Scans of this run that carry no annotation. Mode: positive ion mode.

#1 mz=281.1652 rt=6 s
  93.0338|11
  98.9772|11
  121.0280|40
  122.0320|34
  123.0340|31
  149.0230|569
  150.0263|840
  151.0278|999
  203.0587|11
  205.0848|28
  206.0895|91
  207.0910|199
  281.1647|260

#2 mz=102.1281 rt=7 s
  58.0664|12
  60.0449|999
  60.0813|148
  84.0803|11
  102.1241|608

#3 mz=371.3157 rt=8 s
  59.0628|999
  88.1125|56
  101.0580|96
  102.1240|47
  111.0457|100
  128.9528|42
  129.0523|249
  147.0664|101
  166.9538|104
  268.9769|264
  312.9874|37
  336.2159|39
  354.3293|40
  354.3568|92
  354.3783|129
  355.1079|174
  356.2232|40
  371.3173|249

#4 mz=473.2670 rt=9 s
  59.0619|92
  195.0742|13
  195.1771|9
  211.0846|10
  301.1373|38
  308.8685|16
  308.9689|12
  324.9098|16
  327.9303|12
  368.8605|103
  410.8540|14
  410.9370|14
  412.8892|41
  413.2453|56
  413.8764|9
  428.9850|33
  454.9017|10
  473.2661|999

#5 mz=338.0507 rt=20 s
  71.0362|155
  73.0330|35
  88.0610|150
  90.0573|35
  105.0862|45
  124.0351|26
  141.0623|30
  143.0587|20
  177.0370|999
  179.0344|886
  194.0643|32
  196.0632|39
  230.0404|53
  232.0382|96
  283.0403|56
  285.0394|215
  287.0356|16
  336.0445|32

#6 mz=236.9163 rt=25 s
  136.9399|539
  138.9377|999
  176.8727|10
  236.9160|401

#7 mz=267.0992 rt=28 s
  69.0346|20
  94.9317|36
  112.8950|34
  114.8924|19
  121.0630|42
  121.1039|12
  135.0843|12
  147.1135|23
  161.1357|14
  168.9531|52
  171.1138|11
  207.0226|15
  207.0924|15
  211.1185|16
  249.1446|15
  249.1901|130
  250.1177|13
  267.1015|999

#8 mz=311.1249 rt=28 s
  94.9286|36
  112.8948|139
  114.8924|373
  135.0809|24
  136.9397|90
  138.9342|28
  176.8707|37
  209.1178|121
  212.8691|170
  212.9718|42
  221.1117|21
  234.9101|19
  237.1113|96
  251.1269|56
  255.1254|21
  266.8358|28
  293.2120|61
  311.1253|999

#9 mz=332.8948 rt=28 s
  136.9394|999
  176.8772|20
  234.1867|11
  234.9168|874
  251.1092|16
  273.0525|11
  332.8934|383

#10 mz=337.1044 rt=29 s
  59.0611|24
  112.8949|43
  136.9378|29
  138.9368|64
  140.9376|24
  176.8731|27
  178.8720|32
  194.9059|29
  236.9127|40
  238.9151|41
  254.8506|26
  255.0743|28
  255.0977|41
  262.7591|37
  277.0619|21
  277.1341|23
  292.8857|24
  337.1076|999

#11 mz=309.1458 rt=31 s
  112.8957|235
  113.0598|12
  123.0823|10
  136.9388|54
  144.9259|19
  175.0589|9
  176.8731|11
  210.8715|51
  224.1328|10
  233.1160|7
  237.0524|8
  249.0193|8
  249.0494|10
  249.2042|8
  291.1835|11
  291.2443|8
  292.1313|8
  309.1434|999

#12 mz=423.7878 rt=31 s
  161.9350|205
  175.1466|213
  203.1389|76
  221.1474|957
  325.9452|97
  326.1402|194
  342.1313|99
  343.2783|298
  347.0346|999
  361.2857|611
  363.9246|460
  379.9350|732
  389.2616|212
  389.2755|106
  405.9046|432
  407.2881|811

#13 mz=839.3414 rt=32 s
  425.1373|508
  451.7284|11
  453.1684|999
  839.3451|120

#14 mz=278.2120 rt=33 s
  58.0677|198
  91.0532|26
  98.9746|22
  121.0646|86
  136.9738|28
  147.0813|56
  149.0235|162
  158.0113|50
  159.0799|26
  173.0935|43
  215.1408|93
  229.1425|22
  243.1281|26
  243.1620|27
  260.2026|348
  261.1356|76
  261.1974|27
  278.2123|999

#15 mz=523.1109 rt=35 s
  423.7943|19
  425.1367|999
  441.1247|15
  455.1717|30
  463.0969|18
  523.1121|86

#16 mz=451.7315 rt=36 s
  136.9403|210
  163.1514|230
  215.1738|176
  221.1627|172
  229.0074|272
  354.0678|677
  399.2982|778
  415.3188|305
  416.3229|734
  416.3543|367
  417.3024|367
  433.3282|686
  434.2870|999
  435.1669|375
  435.3117|563

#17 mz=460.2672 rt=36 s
  74.0974|11
  107.0859|7
  119.0858|174
  133.0653|7
  135.0792|35
  279.2330|7
  281.1351|28
  309.1293|8
  309.1450|7
  415.2107|193
  421.9376|10
  425.3316|10
  443.2098|190
  443.3483|7
  460.2711|999

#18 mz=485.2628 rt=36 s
  71.0620|279
  89.0592|12
  119.0878|10
  124.9914|8
  201.0277|15
  279.2386|14
  283.1817|30
  414.3010|11
  425.0741|7
  425.1349|57
  431.3257|10
  432.3253|10
  449.3517|8
  449.3801|10
  450.3343|36
  467.3769|14
  468.3737|30
  485.2660|999

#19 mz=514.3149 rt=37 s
  83.0869|8
  99.0913|7
  100.1128|133
  119.0841|50
  135.0798|17
  219.1726|6
  249.1773|6
  281.1398|12
  415.2118|122
  438.2019|12
  454.1696|71
  456.1760|12
  461.3249|6
  479.3720|7
  497.3327|6
  497.3679|9
  512.6906|16
  514.3187|999

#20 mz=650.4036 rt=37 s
  119.0842|31
  203.1439|28
  219.1739|405
  235.0638|12
  235.1762|9
  235.1906|10
  281.1395|10
  415.2122|118
  432.2256|17
  437.1894|7
  438.2069|12
  453.1679|60
  454.1695|225
  455.1798|25
  456.1744|16
  590.1213|7
  648.3025|7
  650.4037|999

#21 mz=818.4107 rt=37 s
  105.0709|12
  119.0851|95
  135.0791|25
  267.1234|15
  281.1396|50
  295.1201|15
  387.1800|285
  397.2014|16
  404.2048|225
  415.2128|999
  432.2396|607
  818.4113|425

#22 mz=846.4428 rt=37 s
  119.0853|132
  135.0803|47
  281.1392|112
  295.1185|33
  397.2025|35
  413.8955|17
  415.2122|999
  432.2389|546
  846.4449|237

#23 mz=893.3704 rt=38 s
  437.1804|11
  437.1978|20
  453.1680|999
  454.1689|73
  478.1711|45
  479.1643|862
  479.2626|31
  479.2986|14
  833.2288|12
  875.3611|35
  893.3721|557

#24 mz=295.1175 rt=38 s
  81.0316|54
  91.0504|36
  105.0676|156
  107.0891|68
  121.1047|54
  125.0973|55
  133.0638|999
  136.9404|54
  149.0234|115
  151.0721|44
  222.1229|102
  231.2113|66
  249.2161|42
  249.2278|56
  277.1648|36
  277.2174|456
  278.1844|91
  295.1204|770

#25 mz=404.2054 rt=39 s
  69.0352|17
  93.0693|17
  105.0699|223
  111.0442|10
  119.0476|13
  121.0641|160
  129.0543|25
  147.0646|33
  175.0136|76
  231.0775|15
  267.1215|111
  275.0683|32
  281.0997|18
  331.1290|315
  369.1687|22
  387.1859|999
  404.2080|218

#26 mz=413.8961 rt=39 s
  88.1094|90
  88.1180|45
  119.0782|104
  119.0860|692
  133.0693|409
  134.0664|138
  135.0836|166
  219.1665|283
  261.1176|309
  263.1205|388
  267.1251|468
  273.1810|237
  354.0265|180
  360.3029|453
  361.2649|999
  379.2459|186
  397.2747|190

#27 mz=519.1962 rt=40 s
  437.1942|999
  453.1736|26
  459.1797|35
  519.1954|183

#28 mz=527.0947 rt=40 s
  111.0909|12
  112.8945|107
  113.0703|18
  113.1069|11
  249.1817|10
  453.1687|999
  464.2372|11
  474.3623|23
  492.3817|29
  509.3738|18
  510.3898|27

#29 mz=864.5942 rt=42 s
  119.0838|101
  298.1400|96
  415.2124|700
  416.2084|316
  417.2280|183
  432.2079|96
  432.2384|298
  433.2456|195
  434.2461|174
  449.1868|103
  450.1738|276
  450.2343|101
  451.1526|158
  451.2132|101
  453.1697|999
  454.1704|176
  565.5034|88
  864.5881|234

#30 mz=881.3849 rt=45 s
  437.1965|11
  453.1658|454
  467.1833|999
  881.3849|338

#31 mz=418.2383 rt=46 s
  91.0539|36
  107.0868|33
  119.0853|999
  120.0885|833
  121.0912|284
  122.0951|32
  133.0652|70
  134.0704|28
  135.0797|97
  136.0835|89
  137.0887|49
  249.1133|53
  267.1251|40
  283.1422|31
  284.1445|66
  298.1237|41
  383.2443|37
  400.2124|38

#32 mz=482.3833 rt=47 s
  287.2451|38
  305.2487|38
  315.2327|53
  317.2466|47
  331.2622|56
  383.3340|64
  387.3261|129
  393.3160|66
  401.3426|225
  405.3312|53
  411.3287|340
  419.3489|68
  419.3715|42
  422.2324|100
  429.3377|750
  447.3483|999
  465.3600|844
  482.3812|428

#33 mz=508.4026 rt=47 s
  223.1689|184
  230.2463|183
  249.1871|125
  325.2562|74
  341.2472|93
  359.2626|78
  377.2656|95
  393.0854|82
  403.3628|63
  427.3546|68
  437.3330|69
  437.3534|153
  452.1678|124
  455.3504|369
  473.3633|999
  490.3593|161
  491.1610|69
  491.3686|418

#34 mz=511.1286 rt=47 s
  96.9205|112
  97.0768|169
  331.1357|44
  332.1382|89
  378.0935|66
  395.1056|51
  396.1094|56
  437.1953|350
  439.3386|38
  451.1718|104
  452.1687|327
  453.1691|872
  458.3526|49
  458.3681|70
  476.3741|89
  494.2025|97
  494.2234|192
  511.1272|999

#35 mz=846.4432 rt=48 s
  119.0853|96
  135.0798|31
  281.1389|81
  295.1186|19
  397.2016|21
  415.2121|999
  432.2390|282
  846.4454|156

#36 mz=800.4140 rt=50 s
  119.0852|86
  135.0799|24
  281.1382|54
  295.1192|13
  313.1188|101
  369.1836|470
  385.9724|20
  386.2098|276
  397.2000|27
  415.2102|999
  432.2391|291
  453.1661|17
  454.1708|16
  800.4184|386

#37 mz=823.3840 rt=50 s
  407.1431|12
  407.1879|33
  408.1433|18
  408.1899|52
  409.1690|449
  409.2519|22
  415.2174|12
  437.1953|999
  438.1999|75
  439.2025|50
  453.1696|199
  454.1744|110
  455.1702|222
  823.3798|886

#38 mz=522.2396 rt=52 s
  105.0691|19
  119.0488|15
  260.9918|47
  265.1057|14
  279.1585|19
  337.0244|89
  385.1628|41
  393.0880|364
  437.1963|12
  449.1502|999
  454.1777|19
  460.1721|20
  466.1707|23
  469.3361|17
  487.3376|19
  505.2233|192
  505.3534|15
  522.2453|249

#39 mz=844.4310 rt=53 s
  119.0854|141
  263.1290|187
  279.1228|271
  281.1299|52
  413.1956|732
  413.2290|52
  415.2105|999
  429.2494|110
  430.2241|474
  432.2399|407
  437.1923|303
  437.2128|60
  438.1915|233
  438.2073|77
  453.1678|387
  454.1750|240
  460.2689|58
  529.2637|84

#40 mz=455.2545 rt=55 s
  59.0628|487
  119.0864|39
  438.2376|79
  438.3300|26
  455.2524|999

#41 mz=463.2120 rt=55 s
  59.0625|101
  171.1057|18
  331.2246|20
  365.1345|34
  365.1606|15
  381.1124|85
  399.3272|50
  403.1962|28
  409.3333|25
  422.1531|14
  422.1848|70
  427.3148|29
  427.3391|34
  445.3351|111
  446.1158|13
  446.2312|13
  446.3365|22
  463.2132|999

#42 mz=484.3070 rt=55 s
  88.1120|342
  273.2507|14
  279.2305|19
  289.2126|12
  291.2322|15
  305.2449|13
  331.2608|13
  333.2766|17
  371.3289|16
  385.3479|18
  389.3421|50
  395.3263|24
  403.3568|258
  413.3392|220
  431.3525|406
  449.3636|338
  467.3718|329
  484.3057|999

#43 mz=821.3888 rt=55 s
  407.1310|25
  407.1817|739
  423.1602|45
  435.1504|26
  437.1949|999
  453.1676|334
  479.2367|13
  543.1758|14
  821.3844|577

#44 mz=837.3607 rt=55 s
  415.2168|11
  421.2022|13
  421.8326|11
  422.1973|11
  423.1576|542
  423.2154|23
  437.1879|24
  438.1963|25
  439.1996|29
  453.1675|999
  495.2142|99
  837.3635|350

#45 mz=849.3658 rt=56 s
  415.2139|17
  416.2183|22
  417.2142|22
  435.1586|999
  437.1935|114
  451.1501|10
  453.1681|324
  849.3685|268

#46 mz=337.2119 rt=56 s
  59.0628|537
  109.1022|7
  119.0858|23
  133.0641|76
  135.1114|8
  142.0822|6
  144.0930|6
  157.1044|6
  159.1195|19
  187.1126|29
  193.1136|7
  214.9522|15
  216.9571|10
  256.9771|11
  279.0950|57
  319.2380|9
  319.2726|36
  337.2145|999

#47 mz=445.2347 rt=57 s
  59.0630|127
  102.1301|12
  119.0858|32
  120.0877|14
  133.0690|6
  134.0730|7
  271.2043|8
  364.3233|21
  374.3240|12
  391.3448|10
  392.3223|18
  399.3166|8
  410.3022|9
  427.3148|16
  427.3335|9
  428.2181|120
  428.3489|15
  445.2386|999

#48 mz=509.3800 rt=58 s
  111.0942|67
  231.2503|89
  337.0236|273
  342.2558|76
  386.3455|154
  393.0895|892
  404.3667|204
  428.3578|70
  431.3591|74
  438.3440|153
  449.1502|999
  455.3470|73
  456.3599|250
  473.3639|177
  474.3671|697
  474.4059|72
  491.3763|587
  492.3776|692

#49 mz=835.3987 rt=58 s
  419.1825|29
  420.1858|70
  421.1303|41
  421.1413|13
  421.2001|574
  436.1733|10
  437.1366|25
  437.1930|999
  438.1922|30
  439.2014|10
  449.1491|26
  451.2044|24
  453.1643|161
  467.2151|13
  773.0590|11
  799.1940|11
  835.3936|748

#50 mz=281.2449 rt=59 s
  81.0692|28
  105.0709|54
  107.0848|44
  121.0287|46
  123.0312|26
  123.1190|26
  133.0640|433
  133.1003|27
  135.0790|114
  147.0672|46
  147.1167|36
  149.0238|525
  150.0266|707
  151.0273|999
  206.0944|85
  207.0910|138
  245.2245|32
  263.2405|46

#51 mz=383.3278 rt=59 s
  81.0707|17
  119.0864|12
  133.0667|20
  133.0890|9
  149.1302|8
  157.0985|12
  159.1180|8
  171.1219|10
  211.1467|9
  231.0996|9
  233.1121|16
  247.2447|8
  249.1077|10
  301.1433|194
  322.9919|12
  333.2445|14
  366.2856|21
  383.3278|999

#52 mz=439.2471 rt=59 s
  83.0516|25
  91.0531|33
  111.0420|49
  119.0843|999
  133.0668|139
  153.0890|27
  229.1221|34
  261.1118|585
  263.1199|26
  305.1722|96
  338.2080|30
  357.1778|33
  375.3283|48
  385.3069|65
  403.3205|172
  421.3084|27
  421.3353|128
  439.2467|899

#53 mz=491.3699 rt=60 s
  59.0628|199
  267.1948|32
  359.2596|29
  377.2727|37
  387.2614|47
  413.3468|29
  427.3713|40
  431.2459|59
  431.3460|43
  432.2167|63
  437.3286|43
  437.3504|49
  455.3542|134
  473.3445|49
  473.3647|306
  474.2425|38
  489.7901|24
  491.3640|999

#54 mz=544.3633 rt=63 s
  88.1120|999
  129.1036|56
  184.0736|675
  186.0790|51
  261.1096|44
  456.2866|56
  457.2897|148
  491.3700|45
  503.3191|43
  526.3266|145
  527.1836|55
  527.4041|57

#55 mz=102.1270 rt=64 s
  58.0661|16
  60.0468|999
  60.0832|143
  74.0987|11
  102.1271|530

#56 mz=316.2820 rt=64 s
  57.0725|27
  71.0870|26
  81.0703|37
  95.0855|36
  97.1013|28
  109.1015|26
  123.1169|30
  141.1272|28
  155.1431|28
  161.1306|25
  235.2430|40
  245.2277|113
  253.2525|56
  256.9649|23
  263.2362|136
  281.2487|999
  299.2599|608
  316.2846|126

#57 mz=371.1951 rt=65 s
  59.0625|999
  111.0416|13
  119.0853|21
  129.0535|25
  133.0663|32
  145.0989|18
  157.1003|42
  175.0198|19
  185.1312|77
  203.1408|51
  221.1486|12
  268.2594|33
  280.1098|14
  315.1395|56
  353.2124|29
  353.2814|34
  354.3418|23
  371.1977|994

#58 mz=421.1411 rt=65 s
  146.9839|26
  231.0192|41
  240.9970|30
  249.0276|30
  287.1364|105
  321.1389|86
  338.9652|78
  361.1575|44
  361.2151|44
  361.3171|29
  368.2721|30
  385.3040|87
  403.2661|23
  403.2975|39
  403.3162|39
  403.3610|70
  404.1582|70
  421.1463|999

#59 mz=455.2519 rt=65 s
  59.0624|283
  157.1219|7
  263.1307|12
  391.3515|11
  395.2604|9
  401.3504|7
  419.3557|24
  420.3056|6
  437.3276|15
  437.3616|23
  438.3231|6
  438.3578|7
  455.2545|999

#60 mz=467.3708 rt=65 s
  133.1022|46
  245.2309|40
  279.2343|67
  291.2328|112
  297.2332|44
  301.2406|52
  305.2447|72
  337.2363|42
  385.3483|39
  389.3447|158
  403.3611|193
  407.1671|45
  413.3380|391
  431.3520|717
  432.3119|54
  449.3647|735
  450.2924|49
  467.3740|999

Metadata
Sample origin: Homo sapiens
Study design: Plasma from patients in an intensive weight management clinic was profiled by untargeted metabolomics. Patients differed in glycemic status (normoglycemic, pre-diabetic, diabetic) and in the presence of neuropathy. The design supports comparing these groups.
Material: plasma
Clinical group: Pre-diabetic
Neuropathy: no neuropathy
Method: reversed-phase LC-MS QTOF positive mode
Data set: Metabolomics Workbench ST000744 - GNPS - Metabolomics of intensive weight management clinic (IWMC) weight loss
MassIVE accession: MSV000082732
